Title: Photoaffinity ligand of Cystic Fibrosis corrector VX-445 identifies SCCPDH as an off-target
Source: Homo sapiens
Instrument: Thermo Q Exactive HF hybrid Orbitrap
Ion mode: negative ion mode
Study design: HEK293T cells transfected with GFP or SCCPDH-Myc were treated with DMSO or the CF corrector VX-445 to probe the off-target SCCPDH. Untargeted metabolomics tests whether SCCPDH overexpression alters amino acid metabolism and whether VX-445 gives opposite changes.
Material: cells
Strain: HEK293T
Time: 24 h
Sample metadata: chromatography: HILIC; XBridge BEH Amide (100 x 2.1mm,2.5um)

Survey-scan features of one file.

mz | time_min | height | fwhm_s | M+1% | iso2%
172.957 | 5.94 | 2.3e4 | 5 | - | -
174.002 | 5.94 | 2.3e4 | 16 | - | -
152.996 | 5.94 | 2.3e4 | 26 | - | -
341.004 | 5.95 | 3.3e4 | 33 | - | -
316.042 | 5.95 | 1.4e5 | 5 | 11 | -
519.098 | 5.95 | 2.3e4 | 5 | 26 | -
129.975 | 5.95 | 5.2e4 | 11 | - | -
91.030 | 5.95 | 2.3e4 | 9 | - | -
116.071 | 5.96 | 1.2e5 | 13 | 7 | -
384.029 | 5.96 | 1.2e5 | 3 | 15 | -
452.017 | 5.96 | 9.4e4 | 3 | 21 | -
157.011 | 5.96 | 4.3e4 | 4 | - | -
192.109 | 5.96 | 1.2e5 | 5 | 7 | -
184.059 | 5.96 | 7.3e4 | 4 | - | -
587.992 | 5.97 | 5.2e4 | 3 | - | -
328.085 | 5.97 | 2.9e4 | 5 | - | -
406.011 | 5.97 | 2.7e4 | 3 | - | -
520.004 | 5.97 | 6.1e4 | 3 | 24 | -
396.072 | 5.97 | 2.6e4 | 5 | - | -
655.980 | 5.98 | 4.4e4 | 3 | 20 | -
532.047 | 5.98 | 3.0e4 | 4 | - | -
464.059 | 5.98 | 2.9e4 | 4 | - | -
124.121 | 5.98 | 2.3e5 | 11 | 5 | -
736.011 | 5.98 | 3.4e4 | 3 | - | -
791.956 | 5.98 | 2.7e4 | 3 | - | -
668.023 | 5.99 | 4.2e4 | 3 | - | -
723.968 | 5.99 | 4.2e4 | 3 | 21 | -
600.035 | 5.99 | 3.6e4 | 4 | - | -
591.985 | 5.99 | 2.3e4 | 3 | - | -
659.973 | 5.99 | 2.3e4 | 3 | - | -
764.437 | 6.01 | 3.3e4 | 4 | - | -
730.443 | 6.01 | 3.1e4 | 3 | - | -
934.406 | 6.01 | 3.1e4 | 2 | - | -
803.999 | 6.01 | 2.8e4 | 4 | - | -
113.988 | 6.01 | 1.6e5 | 3 | - | -
794.405 | 6.01 | 2.4e4 | 2 | - | -
798.431 | 6.02 | 3.2e4 | 4 | - | -
866.418 | 6.02 | 2.7e4 | 4 | - | -
900.412 | 6.02 | 3.4e4 | 4 | - | -
968.400 | 6.02 | 2.5e4 | 4 | - | -
696.449 | 6.02 | 2.4e4 | 4 | - | -
832.425 | 6.02 | 2.9e4 | 4 | - | -
657.422 | 6.05 | 3.4e4 | 5 | - | -
356.999 | 6.06 | 2.3e4 | 55 | - | -
793.397 | 6.07 | 1.0e5 | 9 | - | -
657.388 | 6.09 | 4.7e4 | 8 | - | -
826.856 | 6.09 | 2.0e5 | 9 | - | -
929.372 | 6.09 | 8.7e4 | 8 | - | -
759.371 | 6.09 | 6.6e4 | 9 | - | -
929.340 | 6.09 | 5.1e4 | 7 | - | -
963.834 | 6.09 | 2.4e4 | 6 | - | -
928.838 | 6.09 | 1.8e5 | 9 | - | -
861.352 | 6.09 | 5.8e4 | 10 | 88 | -
974.163 | 6.09 | 3.6e4 | 4 | - | -
997.360 | 6.10 | 7.8e4 | 7 | 23 | -
725.376 | 6.10 | 7.3e4 | 9 | 15 | -
793.365 | 6.10 | 6.1e4 | 10 | 99 | -
997.326 | 6.10 | 3.9e4 | 8 | 80 | -
1042.150 | 6.10 | 3.6e4 | 6 | - | -
862.388 | 6.10 | 2.3e4 | 6 | - | -
691.416 | 6.10 | 5.8e4 | 9 | - | -
691.382 | 6.10 | 5.8e4 | 9 | - | -
895.346 | 6.10 | 5.5e4 | 8 | - | -
1031.320 | 6.10 | 4.2e4 | 4 | - | -
827.859 | 6.10 | 3.1e4 | 8 | - | -
1030.819 | 6.11 | 6.9e4 | 8 | 24 | -
1031.354 | 6.11 | 5.1e4 | 8 | - | -
759.905 | 6.11 | 2.9e4 | 9 | - | -
895.379 | 6.11 | 9.2e4 | 9 | - | -
895.881 | 6.11 | 4.6e4 | 8 | - | -
1019.488 | 6.11 | 2.7e4 | 5 | - | -
725.911 | 6.12 | 3.3e4 | 5 | - | -
894.844 | 6.12 | 1.5e5 | 9 | 21 | -
963.366 | 6.12 | 7.1e4 | 8 | - | -
182.043 | 6.12 | 4.8e4 | 9 | - | -
690.880 | 6.13 | 2.1e5 | 10 | 19 | -
962.831 | 6.13 | 1.1e5 | 8 | - | -
725.410 | 6.13 | 8.4e4 | 9 | - | -
657.957 | 6.13 | 6.2e4 | 10 | - | -
589.969 | 6.13 | 5.9e4 | 10 | - | -
793.899 | 6.13 | 3.9e4 | 8 | - | -
997.861 | 6.13 | 3.0e4 | 7 | - | -
386.006 | 6.13 | 2.9e4 | 7 | - | -
997.159 | 6.13 | 2.7e4 | 4 | - | -
691.917 | 6.13 | 2.3e4 | 2 | - | -
860.850 | 6.13 | 2.4e5 | 10 | - | -
996.825 | 6.13 | 1.5e5 | 8 | - | -
622.893 | 6.13 | 1.2e5 | 9 | - | -
861.385 | 6.13 | 1.1e5 | 9 | - | -
827.358 | 6.13 | 6.4e4 | 8 | - | -
827.893 | 6.13 | 4.2e4 | 6 | - | -
929.841 | 6.13 | 3.9e4 | 8 | - | -
997.894 | 6.13 | 3.5e4 | 9 | - | -
895.914 | 6.13 | 3.2e4 | 6 | - | -
963.867 | 6.13 | 3.1e4 | 5 | - | -
1019.821 | 6.13 | 2.7e4 | 5 | - | -
951.500 | 6.13 | 2.5e4 | 6 | - | -
827.926 | 6.13 | 2.3e4 | 4 | - | -
861.887 | 6.14 | 3.9e4 | 8 | - | -
900.355 | 6.14 | 3.8e4 | 10 | 37 | -
934.883 | 6.14 | 2.6e4 | 4 | - | -
589.902 | 6.14 | 7.2e4 | 12 | - | -
963.333 | 6.14 | 4.3e4 | 7 | - | -
259.982 | 6.14 | 4.2e4 | 13 | - | -
521.981 | 6.14 | 3.6e4 | 9 | - | -
1036.865 | 6.14 | 2.2e4 | 6 | - | -
759.403 | 6.15 | 8.7e4 | 9 | - | -
929.875 | 6.15 | 3.5e4 | 8 | - | -
1042.508 | 6.15 | 2.9e4 | 5 | - | -
623.394 | 6.15 | 2.7e4 | 7 | - | -
832.868 | 6.15 | 2.3e4 | 6 | - | -
827.391 | 6.15 | 9.7e4 | 9 | - | -
934.349 | 6.15 | 3.8e4 | 9 | - | -
114.055 | 6.16 | 9.3e4 | 8 | - | -
453.994 | 6.16 | 3.4e4 | 8 | - | -
968.342 | 6.16 | 3.2e4 | 9 | - | -
113.007 | 6.16 | 2.9e4 | 7 | - | -
1031.889 | 6.16 | 2.5e4 | 1 | - | -
793.932 | 6.16 | 7.2e4 | 10 | 23 | -
861.920 | 6.16 | 6.5e4 | 10 | - | -
929.907 | 6.16 | 5.2e4 | 8 | 25 | -
1036.329 | 6.16 | 3.0e4 | 2 | - | -
590.903 | 6.16 | 2.9e4 | 11 | - | -
1002.336 | 6.16 | 2.4e4 | 8 | - | -
968.877 | 6.16 | 2.3e4 | 6 | - | -
191.994 | 6.16 | 1.5e5 | 13 | - | -
866.361 | 6.16 | 4.5e4 | 7 | - | -
730.385 | 6.16 | 4.4e4 | 10 | - | -
832.367 | 6.16 | 4.1e4 | 10 | 28 | -
963.900 | 6.16 | 3.2e4 | 4 | - | -
1002.871 | 6.16 | 2.5e4 | 2 | - | -
832.902 | 6.17 | 3.4e4 | 4 | - | -
871.872 | 6.17 | 3.3e4 | 6 | 26 | -
725.945 | 6.18 | 6.4e4 | 10 | - | -
116.928 | 6.18 | 4.5e4 | 1 | - | -
764.379 | 6.18 | 4.3e4 | 10 | - | -
798.908 | 6.18 | 2.6e4 | 3 | - | -
798.373 | 6.18 | 4.8e4 | 10 | - | -
696.391 | 6.18 | 3.5e4 | 9 | - | -
866.896 | 6.18 | 2.9e4 | 3 | - | -
101.934 | 6.19 | 2.3e5 | 1 | - | -
99.926 | 6.19 | 1.9e5 | 1 | - | -
98.939 | 6.19 | 9.4e4 | 1 | - | -
145.923 | 6.19 | 6.9e4 | 1 | - | -
173.926 | 6.19 | 5.5e4 | 1 | - | -
216.853 | 6.19 | 3.4e4 | 1 | - | -
129.936 | 6.19 | 3.2e4 | 2 | - | -
939.859 | 6.19 | 3.0e4 | 3 | - | -
900.890 | 6.19 | 2.4e4 | 5 | - | -
667.908 | 6.19 | 7.1e4 | 6 | - | -
531.932 | 6.20 | 9.2e4 | 6 | 11 | -
599.920 | 6.20 | 7.6e4 | 5 | - | -
735.896 | 6.20 | 6.5e4 | 5 | - | -
803.884 | 6.20 | 5.4e4 | 4 | - | -
107.025 | 6.20 | 5.2e4 | 129 | - | -
463.944 | 6.21 | 9.0e4 | 6 | 15 | -
79.957 | 6.21 | 3.5e4 | 12 | - | -
691.073 | 6.21 | 2.2e4 | 4 | - | -
327.970 | 6.22 | 9.2e4 | 11 | - | -
395.957 | 6.22 | 8.6e4 | 6 | 9 | -
152.119 | 6.22 | 6.3e4 | 6 | - | -
555.098 | 6.22 | 3.2e4 | 4 | 20 | -
215.160 | 6.23 | 1.8e5 | 6 | - | -
623.085 | 6.23 | 2.6e4 | 4 | - | -
208.072 | 6.23 | 2.5e4 | 11 | - | -
487.110 | 6.23 | 3.6e4 | 5 | - | -
419.122 | 6.23 | 3.2e4 | 5 | - | -
132.867 | 6.24 | 6.8e4 | 2 | - | -
157.011 | 6.25 | 2.7e4 | 11 | - | -
182.075 | 6.26 | 1.5e5 | 7 | - | -
163.061 | 6.26 | 3.2e4 | 7 | - | -
179.056 | 6.27 | 1.7e5 | 10 | - | -
271.104 | 6.27 | 6.8e4 | 6 | 11 | -
394.891 | 6.27 | 2.8e4 | 13 | - | -
183.075 | 6.27 | 2.9e4 | 7 | - | -
113.024 | 6.27 | 2.5e4 | 9 | - | -
132.867 | 6.27 | 1.2e5 | 2 | - | -
269.088 | 6.29 | 3.1e4 | 8 | - | -
71.014 | 6.29 | 3.0e4 | 8 | - | -
161.045 | 6.29 | 2.3e4 | 9 | - | -
91.030 | 6.29 | 2.2e4 | 2 | - | -
217.048 | 6.29 | 1.6e5 | 6 | - | -
295.065 | 6.29 | 3.9e4 | 7 | - | -
102.957 | 6.30 | 3.2e4 | 38 | - | -
134.864 | 6.30 | 1.0e5 | 9 | - | -
219.045 | 6.30 | 5.8e4 | 6 | - | -
293.049 | 6.30 | 2.4e4 | 9 | - | -
244.067 | 6.31 | 3.5e4 | 6 | - | -
119.034 | 6.31 | 2.6e4 | 10 | - | -
132.867 | 6.31 | 1.8e5 | 6 | - | -
134.865 | 6.31 | 5.7e4 | 8 | - | -
217.030 | 6.32 | 3.4e4 | 8 | - | -
215.033 | 6.34 | 1.0e5 | 8 | 9 | -
136.862 | 6.34 | 5.2e4 | 8 | - | -
242.052 | 6.35 | 2.7e4 | 7 | - | -
326.904 | 6.35 | 2.3e4 | 39 | - | -
99.926 | 6.41 | 2.4e5 | 1 | - | -
235.926 | 6.41 | 2.1e5 | 3 | 4 | -
101.933 | 6.41 | 1.8e5 | 1 | - | -
118.923 | 6.41 | 8.7e4 | 1 | - | -
